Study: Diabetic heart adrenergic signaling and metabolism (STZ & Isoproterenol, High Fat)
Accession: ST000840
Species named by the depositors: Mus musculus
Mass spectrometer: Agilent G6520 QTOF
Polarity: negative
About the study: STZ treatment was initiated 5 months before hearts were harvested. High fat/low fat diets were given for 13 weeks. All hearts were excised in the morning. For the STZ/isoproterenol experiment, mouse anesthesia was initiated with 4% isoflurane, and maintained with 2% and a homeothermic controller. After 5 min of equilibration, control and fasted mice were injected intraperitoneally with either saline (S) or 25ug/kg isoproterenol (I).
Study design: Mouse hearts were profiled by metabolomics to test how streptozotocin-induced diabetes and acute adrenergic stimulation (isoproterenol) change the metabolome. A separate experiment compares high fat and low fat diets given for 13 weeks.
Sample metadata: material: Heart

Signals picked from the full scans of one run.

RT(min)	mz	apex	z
20.85	362.052	2.3e5	1
20.85	518.005	3.3e3	-
20.85	176.898	2.7e3	-
20.85	406.015	1.8e3	-
20.86	440.029	6.6e3	1
20.86	422.009	3.1e3	-
20.88	466.026	2.0e3	-
20.98	194.907	3.0e4	-
20.98	134.895	7.4e3	-
20.98	350.861	4.6e3	1
20.98	273.884	3.9e3	-
20.98	136.892	3.0e3	-
20.98	274.882	2.7e3	-
21.00	272.884	1.7e4	-
21.00	176.896	6.2e3	-
21.00	195.906	5.0e3	-
21.00	116.930	4.5e3	-
21.00	196.905	3.8e3	1
21.18	292.892	5.9e3	-
21.26	312.908	2.6e3	-
21.36	287.912	2.1e3	-
21.46	133.014	3.6e3	-
21.58	360.981	2.3e3	1
21.59	551.043	1.1e4	1
21.59	318.980	2.9e3	-
21.61	275.018	2.0e5	1
21.61	297.000	2.5e4	1
21.61	257.008	3.1e3	-
21.61	595.005	2.0e3	-
21.63	316.975	6.8e3	1
21.63	573.024	4.7e3	1
21.63	312.970	4.7e3	-
21.63	456.969	3.6e3	-
21.63	438.959	3.2e3	1
21.63	396.866	2.9e3	-
21.63	394.953	2.4e3	-
21.64	177.041	2.9e3	-
21.66	263.006	4.7e3	1
21.66	176.897	1.9e3	-
21.66	278.989	1.7e3	-
